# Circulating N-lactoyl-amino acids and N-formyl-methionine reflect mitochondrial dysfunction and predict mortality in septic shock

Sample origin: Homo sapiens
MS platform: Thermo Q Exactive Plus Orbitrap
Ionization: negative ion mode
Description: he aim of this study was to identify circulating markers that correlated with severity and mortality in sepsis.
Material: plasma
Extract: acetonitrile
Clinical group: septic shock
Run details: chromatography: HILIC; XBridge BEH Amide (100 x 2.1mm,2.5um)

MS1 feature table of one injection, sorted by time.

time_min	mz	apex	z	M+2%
2.93	756.317	1.5e5	-	-
2.93	93.035	1.2e5	-	-
2.93	239.042	1.1e5	-	-
2.93	269.089	9.3e4	-	-
2.93	267.074	9.2e4	-	-
2.93	443.146	7.6e4	-	-
2.93	240.096	6.1e4	-	-
2.93	603.140	5.9e4	-	-
2.93	120.045	5.7e4	-	-
2.93	180.051	5.2e4	-	-
2.93	119.062	5.1e4	-	-
2.93	118.057	4.1e4	-	-
2.95	73.030	6.7e5	-	-
2.95	71.014	4.5e5	-	-
2.95	117.060	1.8e5	-	-
2.95	753.298	1.6e5	-	-
2.95	71.050	1.4e5	-	-
2.95	178.014	1.0e5	-	-
2.95	261.024	9.9e4	-	-
2.95	364.087	9.8e4	-	-
2.95	108.020	7.8e4	-	-
2.95	118.062	4.6e4	-	-
2.97	83.025	8.7e5	-	-
2.97	177.974	4.5e5	-	-
2.97	777.299	2.4e5	1	-
2.97	537.183	2.3e5	1	-
2.97	129.014	2.1e5	-	-
2.97	543.171	1.6e5	-	-
2.97	319.068	1.4e5	-	-
2.97	129.069	1.1e5	-	-
2.97	149.082	1.1e5	-	-
2.97	505.195	8.3e4	-	-
2.97	233.029	5.7e4	-	-
2.97	172.098	5.5e4	-	-
2.97	616.207	4.4e4	-	-
2.99	144.067	7.5e5	1	-
2.99	352.066	4.2e5	-	-
2.99	755.313	4.1e5	-	-
2.99	191.107	2.9e5	-	-
2.99	586.192	7.3e4	-	-
2.99	250.952	6.8e4	-	-
2.99	568.172	6.7e4	-	-
2.99	325.042	6.2e4	-	-
2.99	638.190	5.8e4	-	-
3.01	535.168	1.6e5	-	-
3.01	214.022	1.5e5	-	-
3.01	178.019	1.3e5	-	-
3.01	291.053	1.1e5	-	-
3.01	313.043	9.3e4	-	-
3.01	133.051	7.8e4	-	-
3.01	91.040	6.6e4	-	-
3.01	494.178	6.2e4	-	-
3.01	242.986	5.3e4	-	-
3.01	136.991	4.9e4	-	-
3.03	191.011	3.7e5	-	-
3.03	150.964	2.3e5	-	-
3.03	284.089	2.0e5	-	-
3.03	178.023	1.8e5	-	-
3.03	341.111	1.1e5	-	-
3.03	333.084	1.0e5	-	-
3.03	181.073	9.7e4	-	-
3.03	118.041	9.7e4	-	-
3.03	261.057	5.7e4	-	-
3.03	300.040	5.6e4	-	-
3.03	290.945	5.2e4	-	-
3.03	228.945	5.1e4	-	-
3.05	131.071	8.1e5	-	-
3.05	583.165	3.3e5	1	-
3.05	577.178	3.0e5	1	-
3.05	157.087	2.7e5	-	-
3.05	569.169	2.0e5	-	-
3.05	153.067	1.7e5	-	-
3.05	531.172	1.6e5	-	-
3.05	160.106	6.1e4	-	-
3.05	356.099	5.6e4	-	-
3.05	171.103	5.1e4	-	-
3.05	113.061	4.8e4	-	-
3.05	816.577	4.6e4	-	-
3.05	159.085	4.3e4	-	-
3.07	975.308	8.7e4	-	-
3.07	118.005	6.2e4	-	-
3.07	116.072	5.8e4	-	-
3.09	260.054	4.5e5	-	-
3.09	200.033	2.2e5	-	-
3.09	599.160	9.3e4	-	-
3.09	262.034	5.4e4	-	-
3.09	592.196	5.0e4	-	-
3.11	83.025	9.0e5	1	-
3.11	147.066	3.8e5	-	-
3.11	159.103	3.3e5	-	-
3.11	392.061	1.8e5	-	-
3.11	207.103	1.4e5	-	-
3.11	343.029	8.2e4	-	-
3.11	314.090	6.3e4	-	-
3.11	421.003	6.0e4	-	-
3.11	359.115	5.3e4	-	-
3.11	422.071	5.1e4	-	-
3.11	136.052	4.2e4	-	-
3.13	236.010	7.1e5	-	-
3.13	405.029	5.4e5	1	-
